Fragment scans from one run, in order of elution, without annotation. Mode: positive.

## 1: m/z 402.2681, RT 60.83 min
m/z | 324.0993 | 327.0860 | 342.1100 | 355.0814 | 359.1127 | 370.1051 | 373.0919 | 388.1152
abundance | 1 | 1 | 10 | 6 | 1 | 2 | 70 | 100

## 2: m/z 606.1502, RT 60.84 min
m/z | 213.1121 | 291.9081 | 369.1904 | 373.1857 | 383.2049 | 387.2015 | 401.2175 | 507.2594 | 525.2691 | 543.2799 | 561.1405 | 561.2871 | 583.9468 | 606.1478
abundance | 14 | 3 | 18 | 4 | 8 | 42 | 12 | 7 | 100 | 54 | 3 | 3 | 3 | 4

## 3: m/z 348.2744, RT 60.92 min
m/z | 267.8665 | 269.8643 | 303.0400 | 303.2163 | 306.0395 | 320.0180 | 321.0506 | 321.0897 | 331.0713 | 339.2511 | 340.2593
abundance | 4 | 2 | 28 | 1 | 2 | 1 | 100 | 1 | 21 | 2 | 2

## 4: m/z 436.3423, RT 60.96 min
m/z | 182.1539 | 209.1650 | 210.1490 | 210.1682 | 211.1522 | 226.1915 | 227.1948 | 228.1594 | 326.2801 | 335.2444 | 336.2282 | 337.2316 | 417.3225 | 418.3258
abundance | 3 | 26 | 23 | 10 | 8 | 53 | 21 | 5 | 4 | 5 | 100 | 77 | 29 | 34

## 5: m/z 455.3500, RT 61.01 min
m/z | 209.1649 | 210.1488 | 210.1683 | 211.1523 | 211.1718 | 226.1915 | 227.1950 | 336.2281 | 337.2317 | 338.2347 | 418.3260 | 435.3331 | 436.3366 | 437.3394
abundance | 25 | 5 | 27 | 5 | 3 | 8 | 8 | 7 | 23 | 7 | 6 | 5 | 100 | 95

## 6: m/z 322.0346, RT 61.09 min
m/z | 214.0736 | 251.0338 | 295.0237 | 303.0400 | 304.0241 | 305.0277 | 322.0346
abundance | 2 | 3 | 4 | 18 | 100 | 3 | 3

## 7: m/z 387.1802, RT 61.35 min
m/z | 227.1753 | 228.1594 | 242.1749 | 263.0914 | 281.1019 | 331.1305 | 337.2122 | 355.2229 | 369.0796 | 369.2383
abundance | 2 | 2 | 1 | 1 | 3 | 4 | 25 | 28 | 3 | 100

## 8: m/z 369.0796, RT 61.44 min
m/z | 210.1489 | 227.1756 | 228.1594 | 242.1751 | 322.0353 | 323.0379 | 324.3263 | 337.2122 | 350.0661 | 351.0694
abundance | 8 | 3 | 5 | 5 | 1 | 2 | 3 | 100 | 72 | 94

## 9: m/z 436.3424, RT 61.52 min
m/z | 209.1646 | 210.1493 | 210.1680 | 211.1519 | 226.1914 | 227.1947 | 228.1981 | 334.2740 | 336.2277 | 337.2315 | 338.2346 | 410.0769 | 418.3258 | 419.3289
abundance | 17 | 17 | 18 | 19 | 35 | 54 | 12 | 19 | 22 | 100 | 100 | 8 | 38 | 56

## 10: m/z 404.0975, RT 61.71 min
m/z | 123.1117 | 192.9153 | 307.2429 | 342.1099 | 343.1139 | 355.0813 | 356.0829 | 371.2444 | 372.2469 | 373.0918 | 374.0951 | 388.1152 | 389.0819 | 389.1187
abundance | 2 | 2 | 2 | 7 | 7 | 4 | 2 | 7 | 14 | 52 | 35 | 100 | 2 | 65

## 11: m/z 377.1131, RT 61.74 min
m/z | 303.0397 | 321.0506 | 331.0712 | 349.0816
abundance | 3 | 13 | 19 | 100

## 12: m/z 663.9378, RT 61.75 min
m/z | 326.2802 | 328.2899 | 337.2309 | 436.3373 | 437.3209 | 438.3240 | 453.3625 | 454.3658 | 456.4265 | 563.3961 | 564.4020 | 582.2990 | 645.0960 | 645.4969
abundance | 10 | 9 | 10 | 12 | 24 | 28 | 41 | 45 | 8 | 19 | 45 | 16 | 14 | 100

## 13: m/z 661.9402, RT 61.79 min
m/z | 210.1491 | 309.2539 | 326.2807 | 336.2285 | 337.2126 | 435.3338 | 436.3176 | 452.3602 | 453.3641 | 561.4126 | 562.3966 | 563.3998 | 643.4911 | 644.4946
abundance | 8 | 8 | 29 | 29 | 15 | 29 | 53 | 89 | 11 | 13 | 71 | 11 | 100 | 21

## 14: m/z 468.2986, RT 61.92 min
m/z | 204.0458 | 311.2950 | 328.3217 | 368.3523 | 384.4583 | 387.2513 | 405.2653 | 411.8438 | 421.9953 | 423.2726 | 423.3317 | 440.1243 | 450.0219 | 450.3168
abundance | 7 | 14 | 17 | 75 | 6 | 10 | 15 | 7 | 9 | 12 | 58 | 100 | 9 | 14

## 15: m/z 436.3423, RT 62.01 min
m/z | 209.1650 | 210.1490 | 210.1683 | 211.1523 | 226.1915 | 227.1950 | 228.1595 | 309.2539 | 326.2806 | 335.2444 | 336.2283 | 337.2317 | 417.3225 | 418.3260
abundance | 27 | 20 | 10 | 6 | 55 | 20 | 5 | 3 | 4 | 5 | 100 | 70 | 28 | 34

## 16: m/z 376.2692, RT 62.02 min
m/z | 249.2209 | 266.2476 | 303.0401 | 313.2010 | 321.0507 | 331.0713 | 331.2115 | 334.0712 | 349.0818
abundance | 1 | 3 | 3 | 10 | 13 | 18 | 16 | 1 | 100

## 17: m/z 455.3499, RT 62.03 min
m/z | 209.1650 | 210.1489 | 210.1683 | 211.1523 | 211.1717 | 226.1914 | 227.1949 | 336.2282 | 337.2318 | 338.2343 | 418.3261 | 435.3333 | 436.3366 | 437.3394
abundance | 25 | 5 | 24 | 5 | 3 | 7 | 7 | 7 | 20 | 7 | 5 | 5 | 93 | 100

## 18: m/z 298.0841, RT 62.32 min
m/z | 93.0571 | 108.0443 | 158.1916 | 179.0478 | 252.0563 | 253.1653 | 280.0943 | 280.2635 | 284.0874 | 289.0789 | 290.0821
abundance | 4 | 9 | 2 | 2 | 3 | 2 | 2 | 5 | 2 | 100 | 3

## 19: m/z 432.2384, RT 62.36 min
m/z | 249.1124 | 267.1228 | 281.1018 | 312.2985 | 369.1697 | 369.2270 | 369.2638 | 387.0889 | 387.1777 | 387.1971 | 403.1021 | 414.0804 | 418.0870 | 418.1265
abundance | 2 | 25 | 6 | 2 | 6 | 3 | 2 | 8 | 100 | 70 | 8 | 6 | 4 | 13

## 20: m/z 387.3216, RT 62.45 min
m/z | 227.1757 | 228.1596 | 242.1751 | 259.2018 | 331.1306 | 337.2123 | 351.3009 | 355.2230 | 369.0803 | 369.2384 | 369.3118
abundance | 2 | 1 | 1 | 1 | 9 | 25 | 1 | 29 | 2 | 100 | 15

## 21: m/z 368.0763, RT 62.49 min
m/z | 210.1489 | 227.1757 | 228.1597 | 242.1753 | 249.1126 | 323.0388 | 324.3260 | 337.2122 | 350.0661 | 351.0694 | 368.0749
abundance | 8 | 3 | 5 | 6 | 1 | 1 | 2 | 100 | 67 | 87 | 1

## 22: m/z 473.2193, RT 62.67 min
m/z | 264.2317 | 355.2743 | 373.2847 | 375.2912 | 391.2954 | 393.3009 | 455.2089
abundance | 2 | 3 | 78 | 3 | 49 | 1 | 100

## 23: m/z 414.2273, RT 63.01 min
m/z | 203.1068 | 249.1124 | 306.0764 | 353.3529 | 354.3562 | 368.0777 | 369.0800 | 369.1696 | 395.3636 | 396.0695 | 396.1277 | 396.3669 | 396.4203 | 397.0720
abundance | 13 | 100 | 5 | 10 | 9 | 3 | 23 | 12 | 3 | 22 | 22 | 4 | 8 | 4

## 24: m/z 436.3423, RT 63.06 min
m/z | 209.1650 | 210.1490 | 210.1683 | 211.1524 | 226.1915 | 227.1950 | 228.1596 | 309.2535 | 326.2803 | 335.2443 | 336.2283 | 337.2317 | 417.3225 | 418.3260
abundance | 22 | 18 | 7 | 5 | 52 | 12 | 4 | 2 | 3 | 5 | 100 | 48 | 32 | 23

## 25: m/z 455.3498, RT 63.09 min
m/z | 209.1648 | 210.1487 | 210.1681 | 211.1521 | 226.1913 | 227.1947 | 327.2832 | 336.2278 | 337.2313 | 338.2338 | 418.3253 | 435.3329 | 436.3361 | 437.3389
abundance | 22 | 5 | 21 | 6 | 7 | 6 | 3 | 6 | 19 | 7 | 5 | 5 | 89 | 100

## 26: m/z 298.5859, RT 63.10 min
m/z | 93.0573 | 108.0444 | 231.0595 | 280.2634 | 289.0790 | 290.0823
abundance | 3 | 9 | 2 | 3 | 100 | 6

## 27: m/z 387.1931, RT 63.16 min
m/z | 227.1754 | 228.1595 | 331.1303 | 337.2120 | 355.2228 | 369.0797 | 369.2383
abundance | 1 | 1 | 100 | 13 | 14 | 1 | 52

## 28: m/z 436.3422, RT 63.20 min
m/z | 209.1647 | 210.1494 | 210.1682 | 211.1523 | 226.1916 | 227.1949 | 228.1985 | 336.2283 | 337.2316 | 338.2342 | 392.2877 | 410.0778 | 418.3261 | 419.3293
abundance | 17 | 11 | 18 | 12 | 33 | 39 | 9 | 29 | 100 | 82 | 10 | 11 | 29 | 35

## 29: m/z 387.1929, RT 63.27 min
m/z | 202.0499 | 222.9925 | 283.2641 | 331.1304 | 332.1339 | 337.2130 | 338.2151 | 341.9637 | 355.2212 | 356.2253 | 369.2383 | 370.2418 | 373.0913 | 378.0027
abundance | 4 | 2 | 3 | 26 | 100 | 3 | 7 | 2 | 5 | 8 | 18 | 35 | 5 | 2

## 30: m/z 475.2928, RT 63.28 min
m/z | 172.2013 | 233.1644 | 270.9108 | 301.2651 | 331.1217 | 350.3639 | 385.2293 | 388.1967 | 409.2450 | 428.7714 | 456.3336 | 457.3351 | 466.2663 | 466.7696
abundance | 6 | 13 | 7 | 7 | 6 | 6 | 14 | 23 | 16 | 6 | 24 | 100 | 18 | 12

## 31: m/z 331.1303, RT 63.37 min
m/z | 175.0157 | 176.0190 | 199.0867 | 202.0500 | 231.0783 | 232.0396 | 232.0816 | 248.0348 | 275.0682 | 276.0714 | 287.0821 | 290.2480 | 303.0755 | 304.0800
abundance | 100 | 55 | 12 | 10 | 14 | 8 | 25 | 8 | 35 | 88 | 10 | 21 | 14 | 16

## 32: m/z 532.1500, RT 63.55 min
m/z | 425.1133 | 439.0927 | 440.0963 | 469.2798 | 471.2032 | 486.0797 | 487.0933 | 496.0668 | 503.1305 | 513.1313 | 514.1400 | 514.3732 | 515.1438 | 532.1472
abundance | 4 | 100 | 3 | 7 | 3 | 2 | 10 | 11 | 7 | 2 | 40 | 8 | 8 | 4

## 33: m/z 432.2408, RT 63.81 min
m/z | 249.1121 | 267.1227 | 281.1021 | 312.2979 | 331.1299 | 369.1697 | 369.2632 | 387.0878 | 387.1733 | 387.1944 | 414.0796 | 418.0872
abundance | 5 | 27 | 1 | 1 | 2 | 2 | 1 | 3 | 18 | 100 | 3 | 2

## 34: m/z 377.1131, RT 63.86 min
m/z | 303.0400 | 321.0508 | 331.0715 | 349.0819
abundance | 3 | 13 | 19 | 100

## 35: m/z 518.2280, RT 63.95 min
m/z | 177.0688 | 233.0950 | 241.0403 | 269.0717 | 311.0826 | 344.0956 | 439.1180 | 455.2685 | 455.3027 | 473.0999 | 473.2181 | 488.0789 | 499.1301 | 500.3589
abundance | 17 | 47 | 9 | 11 | 9 | 7 | 100 | 7 | 35 | 31 | 9 | 22 | 12 | 10

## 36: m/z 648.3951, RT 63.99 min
m/z | 227.1278 | 322.9295 | 397.2229 | 398.2264 | 415.2331 | 416.2365 | 440.0937 | 550.3085 | 567.3167 | 568.3202 | 585.3281 | 586.3309 | 603.4107 | 637.5135
abundance | 6 | 3 | 16 | 26 | 29 | 35 | 3 | 6 | 15 | 100 | 7 | 49 | 4 | 3

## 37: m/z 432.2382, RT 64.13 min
m/z | 119.0481 | 249.1134 | 267.1238 | 312.2993 | 369.1714 | 387.0886 | 387.1789 | 387.1983 | 414.0818 | 418.0889
abundance | 2 | 2 | 100 | 1 | 6 | 1 | 37 | 33 | 2 | 1

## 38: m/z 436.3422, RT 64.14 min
m/z | 209.1649 | 210.1489 | 210.1682 | 211.1521 | 226.1915 | 227.1948 | 228.1594 | 309.2537 | 326.2802 | 335.2439 | 336.2281 | 337.2315 | 417.3224 | 418.3257
abundance | 22 | 16 | 5 | 4 | 45 | 13 | 4 | 3 | 3 | 5 | 100 | 41 | 32 | 19

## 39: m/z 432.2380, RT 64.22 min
m/z | 267.1228 | 268.1262 | 320.9197 | 322.9162 | 353.1763 | 370.1731 | 387.1779 | 387.1989 | 388.1814 | 388.2008 | 403.1012 | 415.0828 | 418.1266 | 419.0887
abundance | 77 | 100 | 6 | 6 | 3 | 13 | 8 | 3 | 69 | 36 | 2 | 2 | 6 | 3

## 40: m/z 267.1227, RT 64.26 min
m/z | 62.0560 | 69.8997 | 90.0775 | 113.0597 | 119.0492 | 131.0706 | 137.0597 | 187.9579 | 196.7739 | 244.0597 | 245.0573 | 249.1122 | 249.1844 | 253.0649
abundance | 5 | 5 | 7 | 13 | 100 | 17 | 14 | 11 | 5 | 33 | 12 | 58 | 8 | 93

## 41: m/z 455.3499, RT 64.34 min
m/z | 209.1650 | 210.1488 | 210.1683 | 211.1523 | 226.1915 | 227.1949 | 336.2284 | 337.2318 | 338.2343 | 418.3259 | 427.0924 | 435.3333 | 436.3366 | 437.3394
abundance | 23 | 5 | 24 | 6 | 7 | 7 | 7 | 20 | 6 | 5 | 5 | 5 | 100 | 96

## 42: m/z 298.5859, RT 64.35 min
m/z | 93.0572 | 108.0444 | 252.0559 | 280.2359 | 280.2638 | 289.0790 | 290.0825
abundance | 4 | 11 | 2 | 3 | 3 | 100 | 7

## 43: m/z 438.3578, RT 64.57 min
m/z | 226.1910 | 227.1948 | 337.2321 | 338.2346 | 367.0722 | 393.3236 | 410.0775 | 411.0776 | 411.0985 | 412.0820 | 419.3296 | 420.0983 | 421.1011 | 424.0912
abundance | 9 | 10 | 28 | 44 | 11 | 23 | 91 | 19 | 14 | 100 | 19 | 63 | 14 | 8

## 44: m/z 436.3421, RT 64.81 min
m/z | 209.1648 | 210.1487 | 210.1683 | 211.1523 | 226.1916 | 227.1948 | 336.2282 | 337.2317 | 338.2345 | 392.3470 | 410.0774 | 418.3259 | 419.3293 | 420.0978
abundance | 19 | 13 | 19 | 16 | 32 | 31 | 37 | 100 | 49 | 11 | 44 | 42 | 29 | 88

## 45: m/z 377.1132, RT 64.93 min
m/z | 303.0396 | 321.0506 | 331.0713 | 349.0816
abundance | 3 | 14 | 19 | 100

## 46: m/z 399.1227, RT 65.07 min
m/z | 199.0730 | 213.0546 | 225.0888 | 299.1617
abundance | 30 | 37 | 1 | 100

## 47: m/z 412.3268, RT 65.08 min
m/z | 103.0753 | 174.0185 | 175.0024 | 304.0234 | 323.0812 | 341.0920 | 366.0876 | 367.0923 | 382.3167 | 384.0503 | 385.0534 | 385.0820 | 394.0828 | 395.0663
abundance | 7 | 3 | 3 | 5 | 7 | 7 | 5 | 8 | 3 | 21 | 5 | 4 | 16 | 100

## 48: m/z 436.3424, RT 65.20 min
m/z | 182.1540 | 209.1649 | 210.1490 | 210.1683 | 211.1523 | 226.1915 | 227.1949 | 228.1598 | 326.2803 | 335.2443 | 336.2282 | 337.2316 | 417.3225 | 418.3258
abundance | 3 | 25 | 19 | 7 | 7 | 53 | 18 | 4 | 4 | 6 | 100 | 68 | 31 | 28

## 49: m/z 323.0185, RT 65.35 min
m/z | 213.0547 | 214.0500 | 223.0394 | 251.0340 | 295.0238 | 304.0242 | 305.0276 | 306.0760 | 323.0188
abundance | 3 | 2 | 2 | 11 | 14 | 100 | 30 | 2 | 12

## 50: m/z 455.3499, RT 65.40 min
m/z | 209.1659 | 210.1498 | 210.1692 | 211.1532 | 226.1925 | 227.1958 | 336.2297 | 337.2332 | 338.2357 | 418.3279 | 427.0942 | 435.3349 | 436.3385 | 437.3412
abundance | 25 | 6 | 25 | 6 | 7 | 8 | 7 | 21 | 7 | 5 | 5 | 5 | 100 | 94

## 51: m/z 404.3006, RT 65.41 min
m/z | 238.1153 | 239.1176 | 283.2619 | 340.2223 | 341.2320 | 349.0611 | 359.0598 | 359.2429 | 370.2438 | 372.2471 | 374.0948 | 386.0861 | 387.3096 | 389.1191
abundance | 16 | 11 | 8 | 7 | 63 | 13 | 11 | 100 | 7 | 55 | 26 | 9 | 8 | 39

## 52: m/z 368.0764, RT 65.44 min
m/z | 210.1489 | 227.1755 | 228.1594 | 242.1751 | 322.0347 | 323.0384 | 324.3261 | 337.2122 | 350.0661 | 351.0694 | 359.2142 | 359.7158
abundance | 8 | 2 | 3 | 4 | 2 | 2 | 3 | 84 | 95 | 100 | 4 | 2

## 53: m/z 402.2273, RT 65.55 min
m/z | 237.1123 | 238.1155 | 283.2635 | 293.9586 | 339.2185 | 358.0556 | 358.1734 | 369.2379 | 370.2422 | 371.2446 | 373.0919 | 385.0824 | 385.2595 | 388.1155
abundance | 46 | 54 | 5 | 5 | 12 | 5 | 14 | 7 | 10 | 100 | 19 | 7 | 5 | 30

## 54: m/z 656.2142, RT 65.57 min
m/z | 183.9506 | 290.2234 | 358.7716 | 360.1731 | 386.1396 | 461.4585 | 543.1880 | 549.9348 | 596.5240 | 600.2570 | 611.1572 | 611.4737 | 649.7482 | 650.0171
abundance | 4 | 4 | 3 | 4 | 3 | 4 | 6 | 4 | 23 | 39 | 100 | 7 | 5 | 4

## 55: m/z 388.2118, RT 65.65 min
m/z | 163.0754 | 202.0498 | 227.1755 | 332.1342 | 337.2124 | 338.2158 | 343.1544 | 355.2230 | 356.2263 | 364.7184 | 369.0902 | 369.2386 | 370.2420 | 373.0651
abundance | 7 | 4 | 2 | 4 | 17 | 21 | 6 | 26 | 26 | 3 | 2 | 88 | 100 | 2

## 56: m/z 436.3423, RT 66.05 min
m/z | 209.1649 | 210.1489 | 210.1682 | 211.1523 | 226.1915 | 227.1949 | 336.2281 | 337.2314 | 338.2344 | 392.3467 | 410.0765 | 418.3259 | 419.3296 | 420.0985
abundance | 20 | 10 | 17 | 13 | 31 | 42 | 24 | 100 | 63 | 9 | 16 | 33 | 34 | 12

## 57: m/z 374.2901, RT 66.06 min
m/z | 281.0926 | 311.2214 | 329.0557 | 329.2318 | 338.2154 | 343.0813 | 344.0851 | 347.0660 | 356.0741 | 356.2261 | 356.3522 | 357.0763 | 358.1050 | 359.1078
abundance | 8 | 26 | 13 | 20 | 11 | 8 | 13 | 36 | 100 | 55 | 26 | 10 | 11 | 38

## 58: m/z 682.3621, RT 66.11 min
m/z | 337.2334 | 338.2358 | 435.3354 | 436.3385 | 437.3412 | 453.3650 | 454.3690 | 564.4043 | 581.2445 | 637.3082 | 645.5002 | 661.5037 | 663.5100 | 664.5128
abundance | 3 | 2 | 3 | 9 | 9 | 2 | 2 | 2 | 2 | 44 | 3 | 2 | 100 | 17

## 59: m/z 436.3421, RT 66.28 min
m/z | 209.1650 | 210.1491 | 210.1683 | 211.1523 | 226.1916 | 227.1950 | 228.1595 | 309.2541 | 326.2805 | 335.2442 | 336.2283 | 337.2318 | 417.3226 | 418.3260
abundance | 23 | 17 | 6 | 6 | 50 | 15 | 5 | 3 | 3 | 6 | 100 | 52 | 31 | 24

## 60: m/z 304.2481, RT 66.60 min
m/z | 175.0026 | 204.0444 | 205.0478 | 220.0393 | 221.0427 | 232.0393 | 233.0426 | 248.0343 | 249.0377 | 275.0450 | 276.0291 | 276.0489 | 277.0327 | 294.0393
abundance | 10 | 48 | 8 | 66 | 13 | 100 | 20 | 35 | 5 | 4 | 94 | 17 | 14 | 4

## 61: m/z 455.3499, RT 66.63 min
m/z | 209.1650 | 210.1489 | 210.1683 | 211.1522 | 226.1915 | 227.1949 | 336.2282 | 337.2317 | 338.2344 | 418.3258 | 427.0561 | 435.3325 | 436.3365 | 437.3394
abundance | 22 | 5 | 23 | 4 | 7 | 7 | 8 | 21 | 6 | 5 | 3 | 5 | 100 | 95

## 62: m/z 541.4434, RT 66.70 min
m/z | 201.1023 | 377.0568 | 454.3460 | 455.3492 | 469.0828 | 481.4814 | 485.1145 | 496.0565 | 496.1216 | 496.3930 | 510.2363 | 514.1047 | 523.1135 | 524.1209
abundance | 100 | 2 | 3 | 6 | 3 | 3 | 3 | 3 | 7 | 12 | 2 | 7 | 66 | 5

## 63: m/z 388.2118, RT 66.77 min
m/z | 163.0754 | 202.0499 | 227.1751 | 228.1594 | 259.2019 | 332.1342 | 337.2120 | 338.2156 | 343.1539 | 355.2228 | 356.2260 | 369.2384 | 369.3880 | 370.2419
abundance | 13 | 1 | 2 | 1 | 1 | 2 | 15 | 21 | 7 | 25 | 27 | 94 | 1 | 100

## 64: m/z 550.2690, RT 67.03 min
m/z | 201.1019 | 265.1075 | 305.1609 | 350.0654 | 367.1551 | 385.1647 | 393.0868 | 449.1492 | 458.5056 | 505.1028 | 505.2115 | 521.9747 | 522.1275 | 532.1513
abundance | 4 | 3 | 1 | 3 | 3 | 10 | 13 | 100 | 1 | 6 | 29 | 3 | 3 | 6

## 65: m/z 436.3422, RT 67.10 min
m/z | 209.1645 | 210.1487 | 210.1680 | 211.1523 | 226.1913 | 227.1947 | 336.2283 | 337.2319 | 338.2343 | 391.3409 | 392.2880 | 392.3455 | 418.3258 | 419.3289
abundance | 14 | 13 | 22 | 13 | 40 | 46 | 28 | 100 | 82 | 10 | 20 | 70 | 29 | 59

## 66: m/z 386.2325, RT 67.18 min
m/z | 202.0499 | 245.0590 | 246.0631 | 326.3051 | 340.3217 | 341.1776 | 350.0659 | 356.7621 | 357.0114 | 367.3363 | 368.0766 | 368.3166 | 368.3891 | 369.0795
abundance | 2 | 2 | 2 | 1 | 1 | 3 | 10 | 1 | 1 | 3 | 100 | 2 | 10 | 11

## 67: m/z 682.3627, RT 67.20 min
m/z | 209.1650 | 337.2315 | 435.3330 | 436.3366 | 437.3398 | 453.3629 | 454.3685 | 564.4022 | 581.2431 | 637.3058 | 645.4977 | 661.5002 | 663.5076 | 664.5104
abundance | 2 | 2 | 3 | 8 | 8 | 2 | 2 | 2 | 7 | 98 | 3 | 2 | 100 | 17

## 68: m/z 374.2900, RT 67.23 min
m/z | 294.2424 | 294.9823 | 308.7982 | 311.2218 | 312.3344 | 329.0552 | 329.2323 | 338.2152 | 344.0850 | 347.0657 | 356.0741 | 356.2263 | 359.1079 | 360.1084
abundance | 29 | 14 | 6 | 37 | 6 | 12 | 55 | 21 | 18 | 73 | 56 | 100 | 47 | 7

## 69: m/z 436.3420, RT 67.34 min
m/z | 209.1649 | 210.1489 | 210.1682 | 211.1522 | 226.1915 | 227.1949 | 228.1594 | 326.2800 | 335.2442 | 336.2282 | 337.2316 | 391.3420 | 417.3224 | 418.3257
abundance | 24 | 18 | 7 | 6 | 50 | 14 | 4 | 3 | 5 | 100 | 55 | 8 | 32 | 24

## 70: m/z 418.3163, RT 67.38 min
m/z | 183.9686 | 203.1879 | 255.8559 | 318.7597 | 347.0198 | 355.2489 | 356.2512 | 373.2592 | 374.2620 | 375.0187 | 401.0775 | 401.1321 | 402.0621 | 402.1069
abundance | 4 | 4 | 4 | 4 | 4 | 9 | 83 | 14 | 100 | 5 | 21 | 9 | 8 | 4

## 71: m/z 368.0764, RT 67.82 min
m/z | 210.1491 | 227.1757 | 228.1595 | 242.1752 | 322.0344 | 323.0377 | 324.3264 | 327.0788 | 337.2124 | 350.0663 | 351.0695
abundance | 8 | 3 | 4 | 6 | 2 | 1 | 72 | 1 | 92 | 100 | 99

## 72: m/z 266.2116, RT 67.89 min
m/z | 77.0809 | 102.9495 | 103.0952 | 111.1360 | 113.9296 | 122.0508 | 135.0061 | 139.8877 | 150.9979 | 153.8281 | 187.9586 | 213.8974 | 244.3091 | 253.0643
abundance | 16 | 12 | 16 | 13 | 14 | 13 | 16 | 14 | 14 | 17 | 19 | 13 | 13 | 100

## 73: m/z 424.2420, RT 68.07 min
m/z | 110.9593 | 119.0345 | 132.9102 | 146.9932 | 160.9754 | 219.7443 | 233.9167 | 238.1791 | 239.1494 | 243.0040 | 257.0790 | 266.3286 | 379.3057 | 397.0798
abundance | 4 | 4 | 4 | 4 | 4 | 4 | 4 | 4 | 15 | 4 | 4 | 5 | 100 | 7

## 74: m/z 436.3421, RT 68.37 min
m/z | 209.1649 | 210.1489 | 210.1683 | 211.1523 | 226.1914 | 227.1948 | 228.1594 | 326.2805 | 335.2441 | 336.2281 | 337.2316 | 391.3420 | 417.3222 | 418.3257
abundance | 25 | 16 | 10 | 5 | 53 | 18 | 5 | 4 | 5 | 100 | 68 | 12 | 28 | 30

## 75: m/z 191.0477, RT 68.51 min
m/z | 63.9860 | 67.0924 | 75.9673 | 80.9666 | 94.9881 | 116.9960 | 121.8943 | 129.9586 | 145.0268 | 145.9900 | 154.1191 | 163.0376 | 164.0003 | 175.0489
abundance | 3 | 3 | 3 | 3 | 3 | 11 | 3 | 10 | 13 | 100 | 4 | 9 | 6 | 68

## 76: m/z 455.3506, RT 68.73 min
m/z | 209.1649 | 210.1488 | 210.1682 | 211.1521 | 226.1913 | 227.1948 | 336.2279 | 337.2316 | 338.2343 | 418.3252 | 419.3289 | 435.3330 | 436.3365 | 437.3394
abundance | 12 | 3 | 12 | 2 | 3 | 4 | 3 | 10 | 5 | 3 | 2 | 5 | 44 | 100

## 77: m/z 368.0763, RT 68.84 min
m/z | 210.1489 | 227.1758 | 228.1595 | 242.1751 | 323.0377 | 324.3261 | 337.2122 | 350.0660 | 351.0694
abundance | 5 | 2 | 3 | 4 | 2 | 9 | 62 | 20 | 100

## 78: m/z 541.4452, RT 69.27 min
m/z | 174.0752 | 201.1024 | 287.0209 | 290.1234 | 299.0069 | 352.2783 | 419.4461 | 425.9928 | 454.3473 | 455.3506 | 462.3166 | 496.1195 | 506.4274 | 523.1136
abundance | 3 | 46 | 3 | 3 | 3 | 3 | 3 | 3 | 42 | 100 | 3 | 3 | 3 | 42

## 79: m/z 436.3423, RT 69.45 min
m/z | 209.1650 | 210.1490 | 210.1684 | 211.1522 | 226.1915 | 227.1949 | 228.1597 | 229.1625 | 335.2445 | 336.2283 | 337.2317 | 391.3423 | 417.3225 | 418.3260
abundance | 24 | 18 | 12 | 9 | 48 | 29 | 5 | 3 | 3 | 77 | 100 | 6 | 19 | 43

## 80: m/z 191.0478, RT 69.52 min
m/z | 114.1367 | 116.9872 | 116.9957 | 118.0810 | 119.0117 | 129.9588 | 144.9823 | 145.0270 | 145.9899 | 147.0429 | 152.9249 | 163.0376 | 164.0010 | 175.0489
abundance | 2 | 5 | 5 | 3 | 7 | 8 | 9 | 13 | 100 | 4 | 2 | 7 | 7 | 50

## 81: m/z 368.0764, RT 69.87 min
m/z | 210.1490 | 227.1756 | 228.1595 | 242.1750 | 323.0378 | 324.3259 | 337.2122 | 350.0661 | 351.0694
abundance | 3 | 1 | 2 | 2 | 2 | 2 | 40 | 32 | 100

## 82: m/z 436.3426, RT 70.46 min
m/z | 166.1591 | 209.1650 | 210.1490 | 210.1684 | 211.1522 | 226.1914 | 227.1948 | 228.1593 | 335.2452 | 336.2282 | 337.2317 | 391.3437 | 417.3223 | 418.3257
abundance | 2 | 21 | 16 | 13 | 8 | 42 | 25 | 4 | 3 | 57 | 100 | 4 | 13 | 45

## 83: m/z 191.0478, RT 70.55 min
m/z | 72.9627 | 79.0890 | 116.9873 | 116.9958 | 119.0113 | 129.9585 | 144.9822 | 145.0272 | 145.9899 | 147.0429 | 163.0375 | 164.0003 | 175.0489 | 175.9651
abundance | 3 | 4 | 7 | 8 | 6 | 16 | 13 | 11 | 100 | 3 | 11 | 4 | 60 | 4

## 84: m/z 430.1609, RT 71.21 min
m/z | 129.9504 | 179.7889 | 196.1584 | 199.8918 | 271.9225 | 318.9223 | 320.9187 | 337.7506 | 342.0184 | 368.0769 | 385.1032 | 395.0679 | 402.0612 | 413.0770
abundance | 4 | 4 | 4 | 4 | 4 | 11 | 24 | 4 | 6 | 12 | 100 | 4 | 4 | 20

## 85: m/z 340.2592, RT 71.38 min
m/z | 209.1652 | 210.1489 | 211.1525 | 227.1755 | 228.1596 | 267.7227 | 276.7278 | 277.2296 | 312.0486 | 322.0347 | 322.2481 | 326.2812 | 331.2541 | 331.7557
abundance | 4 | 29 | 3 | 19 | 6 | 2 | 100 | 25 | 2 | 25 | 2 | 2 | 64 | 21

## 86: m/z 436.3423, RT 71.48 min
m/z | 182.1538 | 209.1650 | 210.1490 | 210.1682 | 211.1523 | 226.1914 | 227.1948 | 228.1593 | 326.2808 | 335.2440 | 336.2281 | 337.2316 | 417.3222 | 418.3257
abundance | 3 | 28 | 20 | 12 | 9 | 58 | 28 | 4 | 5 | 5 | 94 | 100 | 23 | 42

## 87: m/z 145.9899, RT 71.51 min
m/z | 53.9088 | 76.0493 | 79.0291 | 83.8657 | 89.9636 | 108.0213 | 117.9591 | 117.9950 | 118.0188 | 122.8585 | 128.1182 | 129.0234 | 129.1023
abundance | 4 | 5 | 5 | 6 | 8 | 5 | 8 | 100 | 28 | 6 | 9 | 23 | 95

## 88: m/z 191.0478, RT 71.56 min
m/z | 98.9767 | 105.9004 | 116.9871 | 116.9959 | 119.0111 | 129.9587 | 131.0800 | 144.9821 | 145.0272 | 145.9899 | 163.0376 | 164.0001 | 175.0489 | 175.9641
abundance | 2 | 2 | 7 | 7 | 6 | 17 | 3 | 16 | 14 | 100 | 6 | 3 | 50 | 4

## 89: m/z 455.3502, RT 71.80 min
m/z | 209.1649 | 210.1488 | 210.1683 | 211.1521 | 226.1914 | 227.1948 | 336.2284 | 337.2317 | 338.2346 | 418.3260 | 419.3289 | 435.3329 | 436.3365 | 437.3393
abundance | 18 | 4 | 17 | 4 | 5 | 5 | 5 | 13 | 5 | 4 | 2 | 5 | 66 | 100

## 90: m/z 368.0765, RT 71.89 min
m/z | 210.1489 | 323.0379 | 337.2122 | 350.0660 | 351.0694
abundance | 1 | 2 | 16 | 17 | 100

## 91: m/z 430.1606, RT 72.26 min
m/z | 208.9539 | 234.2499 | 236.7398 | 318.9225 | 320.9194 | 332.0991 | 342.0182 | 343.6820 | 368.0770 | 385.1031 | 402.0628 | 412.0458 | 412.0622 | 413.0766
abundance | 7 | 4 | 4 | 18 | 36 | 4 | 8 | 4 | 12 | 100 | 6 | 4 | 4 | 20

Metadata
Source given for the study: environmental samples
MS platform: LTQ Orbitrap Velos Pro
Study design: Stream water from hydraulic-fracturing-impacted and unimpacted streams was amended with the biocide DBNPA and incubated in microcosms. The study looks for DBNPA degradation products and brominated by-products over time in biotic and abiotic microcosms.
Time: day 14
Health: hydraulic fracturing unimpacted
Microcosm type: biotic
Treatment: DBNPA biocide
Setting: East Elk stream
Material: stream water
Dataset: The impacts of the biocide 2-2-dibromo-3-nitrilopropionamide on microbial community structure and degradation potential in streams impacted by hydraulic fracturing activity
